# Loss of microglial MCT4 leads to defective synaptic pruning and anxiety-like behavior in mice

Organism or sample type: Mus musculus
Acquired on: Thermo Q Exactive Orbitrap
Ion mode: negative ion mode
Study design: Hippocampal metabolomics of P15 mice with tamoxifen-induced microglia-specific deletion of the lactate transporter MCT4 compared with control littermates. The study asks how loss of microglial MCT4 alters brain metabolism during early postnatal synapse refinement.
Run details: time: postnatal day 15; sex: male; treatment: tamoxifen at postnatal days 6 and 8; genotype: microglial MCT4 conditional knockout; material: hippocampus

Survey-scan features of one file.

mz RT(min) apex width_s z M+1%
135.893 0.72 2.2e4 3 - -
228.063 0.72 2.1e4 4 - -
299.098 0.72 1.8e4 3 - -
228.966 0.72 1.6e4 3 - -
255.987 0.72 1.6e4 3 - -
287.008 0.72 1.3e4 4 - -
201.019 0.72 1.2e4 2 - -
445.016 0.72 1.1e4 1 - -
188.020 0.72 1.1e4 3 - -
130.965 0.72 1.1e4 2 - -
255.232 0.72 1.1e4 4 - -
239.937 0.72 7.0e3 2 - -
270.003 0.72 3.9e4 4 - -
115.919 0.72 3.0e4 5 - -
174.946 0.72 3.0e4 3 - -
221.957 0.72 2.5e4 4 - -
196.894 0.72 2.0e4 3 - -
220.959 0.72 1.8e4 5 - -
176.935 0.72 1.8e4 3 - -
256.991 0.72 1.4e4 2 - -
202.002 0.72 1.4e4 2 - -
271.998 0.72 1.3e4 3 - -
119.975 0.72 1.3e4 3 - -
168.989 0.72 9.3e3 4 - -
254.958 0.72 9.2e3 2 - -
210.019 0.72 7.0e3 2 - -
104.985 0.73 6.5e4 3 - -
152.926 0.73 3.6e4 2 - -
189.007 0.73 3.4e4 3 - -
194.905 0.73 3.3e4 3 - -
168.948 0.73 2.2e4 2 - -
194.937 0.73 2.1e4 3 - -
192.964 0.73 2.0e4 4 - -
150.937 0.73 1.8e4 2 - -
210.959 0.73 1.7e4 2 - -
168.910 0.73 1.5e4 2 - -
91.930 0.73 1.1e4 2 - -
227.992 0.73 1.0e4 2 - -
154.946 0.73 9.9e3 3 - -
252.969 0.73 9.2e3 2 - -
188.971 0.74 6.7e4 4 - -
108.995 0.74 5.3e4 4 - -
118.965 0.74 5.2e4 4 - -
146.960 0.74 4.0e4 4 - -
146.996 0.74 4.0e4 3 - -
76.968 0.74 3.7e4 4 - -
95.979 0.74 3.5e4 6 - -
172.957 0.74 3.3e4 5 - -
177.967 0.74 2.7e4 6 - -
193.962 0.74 2.4e4 4 - -
169.907 0.74 1.2e4 2 - -
210.921 0.74 1.1e4 2 - -
168.027 0.75 9.4e4 2 - -
167.043 0.75 4.7e4 4 - -
118.950 0.75 4.6e4 2 - -
163.999 0.75 3.9e4 4 - -
156.942 0.75 3.6e4 2 - -
176.043 0.75 3.4e4 3 - -
200.954 0.75 3.4e4 2 - -
71.010 0.75 3.1e4 2 - -
136.961 0.75 3.1e4 1 - -
369.021 0.75 3.1e4 2 - -
255.012 0.75 2.8e4 5 - -
161.993 0.75 2.4e4 2 - -
192.036 0.75 2.4e4 1 - -
154.011 0.75 2.4e4 2 - -
216.928 0.75 2.0e4 3 - -
196.022 0.75 1.8e4 2 - -
240.996 0.75 1.7e4 2 - -
207.989 0.75 1.6e4 1 - -
151.000 0.75 1.5e4 3 - -
259.970 0.75 1.3e4 2 - -
213.001 0.75 1.1e4 2 - -
266.004 0.75 9.1e3 2 - -
204.970 0.76 9.8e4 1 - -
162.967 0.76 7.0e4 2 - -
134.972 0.76 6.6e4 2 - -
220.887 0.76 6.2e4 1 - -
131.081 0.76 4.4e4 10 - -
164.956 0.76 4.4e4 2 - -
182.988 0.76 2.9e4 2 - -
185.090 0.76 2.5e4 2 - -
207.998 0.76 2.1e4 2 - -
214.939 0.76 2.1e4 2 - -
222.014 0.76 1.9e4 5 - -
334.896 0.76 1.5e4 2 - -
176.983 0.77 1.0e5 3 - -
246.981 0.77 9.0e4 3 - -
218.949 0.77 8.5e4 2 - -
152.977 0.77 8.2e4 2 - -
220.944 0.77 8.1e4 2 - -
116.958 0.77 7.5e4 2 - -
180.951 0.77 6.2e4 2 - -
250.897 0.77 6.0e4 1 - -
178.972 0.77 5.1e4 4 - -
316.927 0.77 5.0e4 2 - -
160.948 0.77 5.0e4 2 - -
288.932 0.77 4.6e4 3 - -
168.951 0.77 4.3e4 1 - -
314.969 0.77 3.7e4 1 - -
236.918 0.77 3.5e4 2 - -
234.981 0.77 3.4e4 3 - -
302.947 0.77 2.8e4 2 - -
191.994 0.77 2.1e4 2 - -
262.976 0.77 2.0e4 4 - -
206.010 0.77 1.9e4 5 - -
198.074 0.77 1.4e4 3 - -
256.995 0.77 1.2e4 2 - -
260.976 0.77 9.6e3 2 - -
182.967 0.77 8.9e4 2 - -
264.913 0.77 8.4e4 2 - -
213.085 0.77 8.1e4 3 - -
346.974 0.77 8.0e4 3 - -
330.942 0.77 7.2e4 2 - -
346.916 0.77 7.0e4 2 - -
141.009 0.77 6.8e4 5 - -
344.958 0.77 5.8e4 3 - -
248.996 0.77 5.8e4 2 - -
332.958 0.77 4.3e4 2 - -
332.901 0.77 4.2e4 2 - -
250.955 0.77 4.0e4 2 - -
331.000 0.77 3.8e4 2 - -
412.945 0.77 3.3e4 2 - -
430.935 0.77 3.3e4 3 - -
229.059 0.77 3.2e4 6 - -
299.006 0.77 3.1e4 8 - -
318.921 0.77 2.4e4 3 - -
430.878 0.77 2.3e4 3 - -
496.906 0.77 2.3e4 2 - -
328.984 0.77 2.3e4 2 - -
414.961 0.77 1.9e4 2 - -
141.005 0.77 1.7e4 3 - -
116.971 0.77 1.4e4 3 - -
212.090 0.77 1.4e4 8 - -
264.971 0.78 8.5e4 4 - -
263.012 0.78 8.2e4 3 - -
194.988 0.78 7.8e4 4 - -
360.932 0.78 6.8e4 3 - -
276.991 0.78 6.5e4 4 - -
444.950 0.78 4.8e4 4 - -
348.932 0.78 4.3e4 5 - -
428.919 0.78 4.2e4 2 - -
526.896 0.78 4.0e4 4 - -
345.015 0.78 3.3e4 2 - -
428.977 0.78 3.1e4 2 - -
444.893 0.78 3.0e4 5 - -
510.922 0.78 3.0e4 3 - -
446.909 0.78 2.8e4 5 - -
141.007 0.78 2.7e4 4 - -
426.961 0.78 2.6e4 2 - -
512.881 0.78 2.6e4 2 - -
278.950 0.78 2.4e4 6 - -
594.883 0.78 2.2e4 3 - -
592.925 0.78 2.0e4 2 - -
360.953 0.78 2.0e4 3 - -
298.931 0.78 1.6e4 3 - -
578.909 0.78 1.6e4 2 - -
240.973 0.78 1.5e4 5 - -
280.927 0.78 1.3e4 6 - -
227.101 0.79 9.8e4 4 - -
374.968 0.79 7.8e4 3 - -
458.966 0.79 7.8e4 3 - -
387.026 0.79 7.1e4 3 - -
373.010 0.79 6.7e4 3 - -
472.945 0.79 6.2e4 3 - -
470.987 0.79 5.6e4 3 - -
442.935 0.79 4.5e4 3 - -
624.873 0.79 4.5e4 3 - -
608.900 0.79 4.5e4 3 - -
540.912 0.79 3.8e4 3 - -
442.992 0.79 3.4e4 2 - -
458.909 0.79 3.3e4 5 - -
554.948 0.79 3.1e4 3 - -
358.995 0.79 2.9e4 3 - -
610.857 0.79 2.8e4 4 - -
456.972 0.79 2.6e4 2 - -
567.006 0.79 2.4e4 2 - -
378.960 0.79 2.3e4 3 - -
542.928 0.79 2.2e4 3 - -
458.929 0.79 1.9e4 3 - -
526.954 0.79 1.9e4 2 - -
692.859 0.79 1.8e4 2 - -
690.902 0.79 1.8e4 2 - -
113.992 0.79 1.7e4 4 - -
540.969 0.79 1.6e4 2 - -
650.967 0.79 1.5e4 2 - -
314.906 0.79 1.3e4 4 - -
460.964 0.79 1.3e4 3 - -
612.854 0.79 9.9e3 3 - -
514.877 0.79 8.9e3 3 - -
552.990 0.79 2.0e4 2 - -
171.026 0.79 1.7e4 4 - -
606.941 0.79 1.5e4 2 - -
460.924 0.80 6.5e4 4 - -
485.003 0.80 6.4e4 3 - -
622.915 0.80 3.3e4 3 - -
664.983 0.80 1.4e4 2 - -
704.918 0.80 1.3e4 2 - -
82.002 0.80 1.2e4 3 - -
469.029 0.80 1.1e4 2 - -
474.940 0.80 9.3e4 3 - -
210.962 0.80 8.5e4 5 - -
488.919 0.80 8.1e4 3 - -
630.902 0.80 7.4e4 2 - -
490.914 0.80 7.3e4 3 - -
682.915 0.80 6.5e4 2 - -
696.931 0.80 5.7e4 2 - -
582.980 0.80 5.6e4 2 - -
568.964 0.80 5.5e4 3 - -
570.923 0.80 5.3e4 3 - -
586.897 0.80 5.3e4 3 - -
698.888 0.80 4.6e4 2 - -
712.905 0.80 4.5e4 2 - -
243.075 0.80 4.3e4 4 - -
680.957 0.80 4.3e4 2 - -
542.870 0.80 4.3e4 4 - -
520.906 0.80 4.2e4 2 - -
638.889 0.80 4.1e4 3 - -
640.846 0.80 3.9e4 3 - -
654.862 0.80 3.7e4 3 - -
556.885 0.80 3.6e4 3 - -
722.849 0.80 3.5e4 3 - -
588.894 0.80 3.4e4 2 - -
666.941 0.80 3.4e4 2 - -
376.926 0.80 3.0e4 5 - -
668.899 0.80 3.0e4 2 - -
684.873 0.80 3.0e4 2 - -
556.943 0.80 2.8e4 3 - -
572.918 0.80 2.8e4 3 - -
706.875 0.80 2.8e4 3 - -
736.864 0.80 2.7e4 2 - -
780.892 0.80 2.6e4 2 - -
794.908 0.80 2.5e4 2 - -
474.903 0.80 2.4e4 4 - -
296.958 0.80 2.3e4 4 - -
820.826 0.80 2.3e4 2 - -
796.865 0.80 2.1e4 2 - -
778.933 0.80 2.1e4 2 - -
752.837 0.80 1.9e4 2 - -
558.903 0.80 1.9e4 3 - -
804.853 0.80 1.9e4 2 - -
766.876 0.80 1.9e4 2 - -
586.936 0.80 1.9e4 2 - -
364.945 0.80 1.8e4 4 - -
700.888 0.80 1.8e4 2 - -
618.885 0.80 1.8e4 2 - -
462.922 0.80 1.8e4 3 - -
714.904 0.80 1.6e4 2 - -
708.831 0.80 1.5e4 3 - -
806.811 0.80 1.5e4 2 - -
790.836 0.80 1.5e4 3 - -
558.883 0.80 1.4e4 2 - -
536.881 0.80 1.4e4 2 - -
604.869 0.80 1.4e4 2 - -
658.819 0.80 1.3e4 2 - -
588.855 0.80 1.3e4 3 - -
642.846 0.80 1.3e4 2 - -
452.901 0.80 1.3e4 2 - -
782.851 0.80 1.3e4 2 - -
534.903 0.80 1.2e4 3 - -
698.929 0.80 1.2e4 2 - -
396.983 0.80 9.1e3 3 - -
504.893 0.81 5.6e4 2 - -
548.899 0.81 5.5e4 2 - -
616.886 0.81 5.4e4 2 - -
476.898 0.81 5.0e4 4 - -
534.884 0.81 3.8e4 2 - -
438.904 0.81 3.6e4 2 - -
714.862 0.81 3.0e4 2 - -
602.870 0.81 2.9e4 2 - -
728.879 0.81 2.7e4 2 - -
738.821 0.81 2.7e4 2 - -
506.889 0.81 2.6e4 3 - -
656.820 0.81 2.5e4 3 - -
572.859 0.81 2.4e4 3 - -
476.937 0.81 2.3e4 3 - -
550.897 0.81 2.3e4 2 - -
646.875 0.81 2.1e4 2 - -
670.836 0.81 2.1e4 2 - -
127.995 0.81 2.1e4 4 - -
632.858 0.81 1.7e4 2 - -
492.912 0.81 1.6e4 3 - -
326.911 0.81 1.6e4 3 - -
724.807 0.81 1.5e4 2 - -
377.967 0.81 1.4e4 3 - -
271.081 0.81 1.4e4 3 - -
129.966 0.81 1.4e4 2 - -
354.925 0.81 1.3e4 3 - -
574.876 0.81 1.2e4 2 - -
408.911 0.82 5.2e4 4 - -
474.884 0.82 2.1e4 4 - -
478.896 0.82 1.2e4 4 - -
378.921 0.83 1.0e5 5 - -
280.944 0.83 8.1e4 5 - -
310.934 0.83 8.0e4 4 - -
324.913 0.83 7.6e4 4 - -
394.895 0.83 5.1e4 3 - -
422.891 0.83 5.0e4 3 - -
376.906 0.83 4.6e4 5 - -
212.956 0.83 4.3e4 5 - -
392.901 0.83 3.5e4 4 - -
462.883 0.83 3.0e4 3 - -
558.844 0.83 2.9e4 3 - -
380.919 0.83 2.6e4 3 - -
392.880 0.83 2.6e4 4 - -
528.855 0.83 2.4e4 5 - -
626.831 0.83 2.4e4 4 - -
490.877 0.83 2.2e4 3 - -
256.947 0.83 2.2e4 5 - -
520.868 0.83 2.0e4 2 - -
492.873 0.83 1.9e4 3 - -
242.950 0.83 1.7e4 4 - -
312.932 0.83 1.6e4 4 - -
408.875 0.83 1.5e4 2 - -
221.984 0.83 1.3e4 4 - -
520.888 0.83 1.2e4 2 - -
424.888 0.83 1.1e4 2 - -
362.890 0.83 6.9e4 2 - -
280.887 0.83 6.3e4 3 - -
294.903 0.83 5.7e4 2 - -
364.906 0.83 5.5e4 2 - -
296.918 0.83 5.2e4 3 - -
226.936 0.83 4.2e4 4 - -
266.929 0.83 4.0e4 3 - -
137.995 0.83 3.7e4 7 - -
378.864 0.83 2.9e4 2 - -
294.924 0.83 2.9e4 4 - -
460.867 0.83 2.9e4 3 - -
282.903 0.83 2.8e4 3 - -
380.880 0.83 2.8e4 2 - -
314.980 0.83 2.6e4 5 - -
310.898 0.83 2.5e4 2 - -
160.967 0.83 2.1e4 5 - -
196.946 0.83 1.6e4 4 - -
378.885 0.83 1.4e4 2 - -
298.916 0.83 1.4e4 2 - -
257.065 0.83 1.3e4 3 - -
296.882 0.83 1.2e4 3 - -
212.920 0.83 1.1e4 3 - -
241.091 0.83 1.1e4 4 - -
296.901 0.83 1.1e4 2 - -
282.943 0.83 1.0e4 3 - -
237.988 0.83 9.5e3 8 - -
207.968 0.83 9.0e3 3 - -
218.022 0.83 8.6e3 3 - -
348.874 0.84 6.1e4 3 - -
332.901 0.84 3.7e4 3 - -
219.014 0.84 3.3e4 2 - -
198.941 0.84 3.2e4 4 - -
364.848 0.84 2.6e4 3 - -
350.890 0.84 2.6e4 3 - -
446.852 0.84 2.5e4 2 - -
252.913 0.84 2.3e4 3 - -
320.880 0.84 2.2e4 3 - -
304.906 0.84 2.0e4 3 - -
350.833 0.84 1.9e4 3 - -
282.885 0.84 1.9e4 3 - -
432.836 0.84 1.8e4 2 - -
268.887 0.84 1.8e4 2 - -
266.912 0.84 1.6e4 3 - -
146.951 0.84 1.3e4 3 - -
280.908 0.84 1.2e4 4 - -
404.841 0.84 1.2e4 2 - -
289.067 0.84 1.2e4 4 - -
242.931 0.84 1.0e4 3 - -
336.855 0.84 9.9e3 2 - -
366.846 0.84 9.6e3 2 - -
232.965 0.84 9.3e3 4 - -
251.989 0.84 9.3e3 6 - -
250.897 0.85 9.5e4 4 - -
266.872 0.85 5.9e4 3 - -
234.923 0.85 5.8e4 4 - -
334.859 0.85 3.5e4 3 - -
196.925 0.85 2.8e4 4 - -
306.864 0.85 2.7e4 3 - -
180.951 0.85 2.3e4 5 - -
288.875 0.85 2.3e4 3 - -
290.890 0.85 2.1e4 3 - -
318.885 0.85 2.1e4 3 - -
184.925 0.85 1.9e4 4 - -
228.064 0.85 1.7e4 5 - -
268.870 0.85 1.4e4 4 - -
282.866 0.85 1.4e4 3 - -
198.074 0.85 1.3e4 3 - -
236.939 0.85 1.1e4 3 - -
322.838 0.85 1.1e4 2 - -
160.948 0.86 8.0e4 5 - -
222.902 0.86 6.9e4 4 - -
236.861 0.86 6.5e4 4 - -
178.941 0.86 6.5e4 7 - -
192.957 0.86 5.6e4 6 - -
206.928 0.86 4.3e4 4 - -
168.951 0.86 3.7e4 4 - -
182.909 0.86 3.7e4 4 - -
166.935 0.86 3.6e4 4 - -
236.918 0.86 3.3e4 4 - -
238.876 0.86 3.3e4 4 - -
304.848 0.86 2.9e4 3 - -
260.879 0.86 2.1e4 4 - -
220.944 0.86 2.0e4 6 - -
